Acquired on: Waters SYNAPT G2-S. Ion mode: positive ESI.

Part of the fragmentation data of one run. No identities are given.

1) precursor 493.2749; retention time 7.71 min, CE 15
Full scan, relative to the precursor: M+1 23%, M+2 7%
mass/charge RA
252.3154 12
319.2624 6
320.1768 6
321.2779 6
326.9983 6
391.1712 8
417.2588 6
475.2750 10
476.2708 7
493.2741 100

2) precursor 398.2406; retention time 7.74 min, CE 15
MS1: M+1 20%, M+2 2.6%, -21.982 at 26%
mass/charge RA
398.2406 100

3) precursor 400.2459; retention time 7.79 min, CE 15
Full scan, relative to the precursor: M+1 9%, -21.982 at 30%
mass/charge RA
154.0733 37
175.0742 95
193.1022 30
229.0895 67
232.0796 35
265.1486 37
317.0654 32
317.1815 40
344.1775 42
400.2504 100

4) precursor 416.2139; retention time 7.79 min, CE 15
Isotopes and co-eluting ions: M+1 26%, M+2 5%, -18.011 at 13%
mass/charge RA
123.1165 58
145.1007 68
184.8913 82
216.1451 60
257.7917 60
271.1701 58
284.1177 64
365.1290 74
400.1678 100
401.2197 72

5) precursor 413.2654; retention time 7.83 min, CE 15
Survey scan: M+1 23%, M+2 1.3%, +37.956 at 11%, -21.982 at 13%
mass/charge RA
140.9833 62
158.1033 56
159.1174 52
166.9291 65
296.8402 65
312.0815 88
353.2212 65
401.1037 49
407.9329 95
413.2667 100

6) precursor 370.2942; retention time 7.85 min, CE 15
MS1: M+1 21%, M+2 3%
mass/charge RA
121.0983 75
156.9841 100
166.1367 57
186.0186 75
190.9685 75
195.1194 71
205.0572 86
212.0507 54
290.1673 68
305.2227 86

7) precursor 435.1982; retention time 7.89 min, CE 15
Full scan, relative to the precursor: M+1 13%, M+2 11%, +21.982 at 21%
mass/charge RA
112.1118 100
170.1032 62
234.9234 43
253.1440 51
283.0923 86
302.8141 59
359.2271 49
374.1699 46
383.2985 76
410.3388 51

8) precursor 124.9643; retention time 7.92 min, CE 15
mass/charge RA
125.0815 100

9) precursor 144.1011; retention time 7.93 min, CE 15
mass/charge RA
105.0716 46
116.0617 44
144.0995 100

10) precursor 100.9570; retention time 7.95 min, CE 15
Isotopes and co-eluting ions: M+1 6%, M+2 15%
mass/charge RA
100.5201 100

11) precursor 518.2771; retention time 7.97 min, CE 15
mass/charge RA
190.0317 73
282.9046 79
287.7259 88
298.2500 80
305.9051 96
308.8358 100
378.8319 64
420.2299 54
485.7365 57
489.3816 54

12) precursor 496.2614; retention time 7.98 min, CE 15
mass/charge RA
105.0662 69
109.0671 100
128.9819 49
252.1011 82
274.8548 67
313.1776 59
321.2305 59
392.9834 67
484.8764 49
496.2577 94

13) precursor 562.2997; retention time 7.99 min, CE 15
mass/charge RA
162.1243 40
263.1789 42
283.0324 53
364.8268 49
385.2351 42
387.2462 73
390.3012 100
394.7144 69
452.5166 42
463.7301 45

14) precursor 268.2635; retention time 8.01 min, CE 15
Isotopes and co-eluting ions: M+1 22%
mass/charge RA
126.1053 100
132.8348 60
166.0267 55
206.1181 73
232.2495 89
243.0327 56
263.7444 81
264.0342 53
265.8733 56
268.2597 58

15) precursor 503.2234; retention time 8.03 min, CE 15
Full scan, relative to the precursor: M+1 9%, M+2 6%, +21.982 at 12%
mass/charge RA
135.0795 79
210.0997 58
278.0330 85
327.1966 100
327.2478 79
328.2580 67
329.2412 70
364.8578 85
393.2811 73
484.2841 79

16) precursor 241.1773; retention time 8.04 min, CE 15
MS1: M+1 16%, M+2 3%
mass/charge RA
128.0623 21
159.0776 26
180.9749 100
191.0804 18
199.0990 17

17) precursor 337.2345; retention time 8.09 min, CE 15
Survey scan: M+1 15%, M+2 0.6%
mass/charge RA
176.8647 20
203.0542 25
240.9476 23
291.1148 22
302.9413 24
304.1989 22
308.3103 19
308.9237 30
333.6924 45
337.2339 100

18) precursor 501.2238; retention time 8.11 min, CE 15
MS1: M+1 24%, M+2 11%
mass/charge RA
142.9353 35
142.9422 27
167.0845 15
193.0512 18
246.0647 15
261.1874 16
307.8786 26
409.4372 100
466.2781 32
486.2868 20

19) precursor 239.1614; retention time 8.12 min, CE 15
mass/charge RA
129.0683 76
132.0476 100
138.8891 88
161.0732 96
164.0697 100
192.1064 64
198.1857 64

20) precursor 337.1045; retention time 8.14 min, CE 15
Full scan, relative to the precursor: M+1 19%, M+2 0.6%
mass/charge RA
110.8482 26
161.8850 33
189.9741 33
204.8285 32
243.2004 27
248.7450 34
296.1937 27
300.9269 30
324.0246 29
337.1049 100

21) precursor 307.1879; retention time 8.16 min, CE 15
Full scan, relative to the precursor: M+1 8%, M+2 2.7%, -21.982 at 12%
mass/charge RA
154.0664 39
185.2374 45
200.8613 34
239.1378 39
247.1972 100
263.1312 62
279.2675 59
280.1943 34
291.1352 38
292.1655 62

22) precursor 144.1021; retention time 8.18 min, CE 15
mass/charge RA
103.9546 55
128.0624 100
131.0600 66
131.0874 89
144.1040 97

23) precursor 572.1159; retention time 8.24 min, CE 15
mass/charge RA
134.1074 48
175.0969 44
206.8474 35
250.9422 48
254.0725 48
324.1359 33
384.1893 40
553.3316 54
555.2982 56
562.0283 100

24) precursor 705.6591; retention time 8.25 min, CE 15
mass/charge RA
259.1106 55
286.8368 38
318.8032 29
385.1740 100
425.9190 51
451.1932 30
466.7138 29
483.2175 32
512.3813 86
533.6423 29

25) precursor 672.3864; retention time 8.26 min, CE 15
mass/charge RA
180.8929 41
276.7925 38
305.1539 32
348.1668 71
473.9184 100
549.0577 37
559.6860 54
595.7755 35
607.6188 73
653.3830 37

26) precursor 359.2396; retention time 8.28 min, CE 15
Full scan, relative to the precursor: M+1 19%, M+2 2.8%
mass/charge RA
175.8531 3
181.9050 5
213.9848 3
275.1868 3
284.8931 3
309.7678 3
324.3419 6
357.2455 3
357.7290 3
359.2396 100

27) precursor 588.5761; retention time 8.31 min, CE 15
mass/charge RA
170.9452 10
207.0283 7
254.8744 9
395.2123 10
461.1839 13
478.5781 9
490.6908 8
516.2897 9
567.4036 100
573.3360 38

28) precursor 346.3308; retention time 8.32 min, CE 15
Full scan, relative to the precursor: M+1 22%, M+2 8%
mass/charge RA
212.9176 95
215.0860 59
242.2899 93
282.0671 46
286.1632 68
308.8139 46
316.1359 56
329.2007 37
334.2035 71
343.7437 100

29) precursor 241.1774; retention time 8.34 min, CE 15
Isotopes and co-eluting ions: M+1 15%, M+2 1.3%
mass/charge RA
116.0594 76
131.0775 44
151.8459 44
153.0102 44
165.8297 53
176.8462 47
198.1079 56
214.2022 47
216.1258 100
219.1145 69

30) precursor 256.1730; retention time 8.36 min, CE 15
mass/charge RA
128.0474 68
164.0508 59
171.0773 100
188.1016 74
217.8868 68
236.8725 44

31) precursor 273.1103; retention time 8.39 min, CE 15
mass/charge RA
128.0622 47
132.9002 53
161.0748 62
174.1295 42
186.0950 60
201.0899 34
202.1199 42
203.1464 100
213.1384 65
215.1564 38

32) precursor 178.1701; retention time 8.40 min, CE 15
mass/charge RA
120.0807 54
135.0174 43
136.0215 40
136.0488 74
137.0842 100
152.0479 48
164.0389 43
166.0788 55
176.0613 60

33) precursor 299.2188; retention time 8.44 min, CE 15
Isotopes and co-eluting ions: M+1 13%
mass/charge RA
120.9530 100
129.0707 51
141.8858 72
141.9796 93
193.9867 74
199.0618 70
201.1334 60
214.1591 79
222.1070 91
285.1514 79

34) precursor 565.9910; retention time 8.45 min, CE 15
mass/charge RA
106.9169 100
179.0304 15
224.0281 13
227.1271 8
243.1221 7
513.3145 6
547.2563 7
554.6537 10
558.5622 5
564.3156 11

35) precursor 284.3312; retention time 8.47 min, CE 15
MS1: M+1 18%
mass/charge RA
135.1012 5
165.7989 5
216.7941 5
223.2068 5
243.1322 6
247.7766 6
255.9442 4
269.0393 4
281.0622 4
284.3314 100

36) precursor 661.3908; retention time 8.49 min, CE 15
mass/charge RA
185.8834 2
312.3224 2
315.1804 2
443.6903 3
597.3276 3
619.3517 2
640.5583 5
659.7128 3
659.7440 4
661.3919 100

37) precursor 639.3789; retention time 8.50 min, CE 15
mass/charge RA
184.8872 3
407.2110 4
424.7101 3
456.6831 3
470.8071 5
530.2891 3
552.2938 2
576.3199 3
639.3726 100
639.3863 96

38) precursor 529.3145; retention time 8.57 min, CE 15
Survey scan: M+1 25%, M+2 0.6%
mass/charge RA
287.1495 1
303.1380 2
303.1469 2
329.2720 2
376.0608 2
407.2129 2
441.7320 3
486.7654 2
495.5016 2
529.3152 100

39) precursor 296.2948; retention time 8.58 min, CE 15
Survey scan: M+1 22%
mass/charge RA
129.0454 100
136.0634 48
152.0630 49
169.8619 68
196.0952 51
197.1326 57
215.0212 49
216.2264 54
281.0503 73
282.0968 70

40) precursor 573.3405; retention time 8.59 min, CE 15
mass/charge RA
283.2675 13
301.9177 7
375.7603 7
377.3068 14
496.9361 8
529.2420 8
539.2897 7
551.9783 11
555.3085 9
573.3486 100

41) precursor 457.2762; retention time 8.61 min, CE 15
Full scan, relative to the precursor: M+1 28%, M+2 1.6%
mass/charge RA
268.3079 4
282.2752 3
344.0331 4
344.1551 3
375.6937 3
429.7426 3
441.0773 3
441.7435 3
445.7512 6
457.2766 100

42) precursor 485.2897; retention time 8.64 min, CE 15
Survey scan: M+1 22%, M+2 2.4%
mass/charge RA
145.0772 8
232.1387 10
257.0745 7
264.9369 9
315.1751 8
341.1639 6
429.2854 7
442.2402 6
446.1432 7
485.2888 100

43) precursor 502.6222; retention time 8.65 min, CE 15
mass/charge RA
166.0834 49
186.9130 49
200.1781 66
271.1561 79
316.1661 47
363.3066 94
375.7392 55
389.1570 87
467.1552 100
495.7973 55

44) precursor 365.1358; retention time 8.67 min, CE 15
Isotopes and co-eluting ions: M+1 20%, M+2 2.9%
mass/charge RA
124.8963 9
166.8463 5
198.7860 7
208.2663 5
224.7984 5
277.0050 6
284.7719 6
328.9865 5
351.8674 5
365.1370 100

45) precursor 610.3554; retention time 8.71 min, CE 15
mass/charge RA
359.1957 2
363.1776 3
456.3288 2
463.2485 2
476.7982 2
553.0391 2
565.9968 2
566.3062 2
588.5888 2
610.3546 100

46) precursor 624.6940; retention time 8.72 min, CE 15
mass/charge RA
363.1782 3
507.2685 2
537.7946 3
546.1860 3
571.6568 3
573.8432 3
581.0011 4
596.0035 3
597.6693 3
624.6961 100

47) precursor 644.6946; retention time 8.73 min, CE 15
mass/charge RA
451.2323 10
457.7440 7
495.2575 8
496.2582 7
589.3103 5
618.3483 6
624.6974 26
625.0336 26
625.3509 8
644.7006 100

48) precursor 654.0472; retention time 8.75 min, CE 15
mass/charge RA
133.0850 1
451.2245 1
566.6406 1
610.3607 2
610.6833 1
624.6954 1
625.3748 1
630.3083 1
631.3533 1
654.0464 100

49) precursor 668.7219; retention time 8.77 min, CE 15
mass/charge RA
247.2003 2
507.7701 2
560.3000 2
610.3235 3
624.6981 4
625.0280 14
625.3650 10
639.7123 2
645.3620 4
668.7202 100

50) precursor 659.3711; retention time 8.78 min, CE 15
mass/charge RA
610.0170 10
610.3569 10
625.3608 17
636.0073 23
639.3699 66
639.7065 62
639.7233 13
640.0371 20
640.0478 15
659.3737 100

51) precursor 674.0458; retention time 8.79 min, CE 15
mass/charge RA
237.2247 100
580.3271 18
580.9956 21
597.6646 22
624.6982 24
651.6019 27
654.0457 22
654.3773 68
674.0392 39
674.0547 71

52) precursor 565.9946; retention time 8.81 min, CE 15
mass/charge RA
287.1442 1
407.2053 1
419.2207 1
451.2323 1
463.2523 1
493.2634 1
565.9946 100

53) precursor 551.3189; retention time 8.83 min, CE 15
mass/charge RA
271.1498 1
315.1785 1
331.1721 1
419.2222 1
451.2279 1
463.2508 1
507.2744 1
532.6517 1
551.3192 100

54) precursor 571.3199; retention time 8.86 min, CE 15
mass/charge RA
407.2020 41
419.2185 24
450.2395 29
487.0394 44
507.2966 30
510.2654 25
551.3187 84
551.6549 100
569.2479 28
571.3247 32

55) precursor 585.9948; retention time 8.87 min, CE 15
mass/charge RA
130.0857 28
523.5863 19
551.8441 30
565.9967 100
566.3221 67
566.3353 30
566.6622 44
566.6812 30
585.9875 26
585.9963 66

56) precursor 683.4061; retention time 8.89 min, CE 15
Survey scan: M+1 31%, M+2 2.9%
mass/charge RA
640.3503 1
683.4051 100

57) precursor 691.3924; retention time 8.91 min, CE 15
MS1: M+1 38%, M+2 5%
mass/charge RA
649.4942 1
661.3812 1
661.3933 5
661.8954 1
691.3919 100

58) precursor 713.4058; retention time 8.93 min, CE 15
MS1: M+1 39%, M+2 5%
mass/charge RA
271.1498 1
407.6945 1
412.8537 1
616.3647 1
617.3646 1
639.3858 1
647.3667 1
683.4073 1
685.3835 1
713.4044 100

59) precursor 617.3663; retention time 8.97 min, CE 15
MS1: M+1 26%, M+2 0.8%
mass/charge RA
121.0642 1
247.2085 1
287.1478 1
291.2342 1
419.2233 1
507.2754 1
574.3179 1
575.3189 1
595.6829 1
617.3666 100

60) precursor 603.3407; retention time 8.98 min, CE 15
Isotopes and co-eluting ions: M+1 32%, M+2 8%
mass/charge RA
407.1995 3
425.9404 3
503.2851 3
538.3394 3
538.5381 4
551.6519 8
573.3403 16
573.8455 5
587.9977 5
603.3422 100
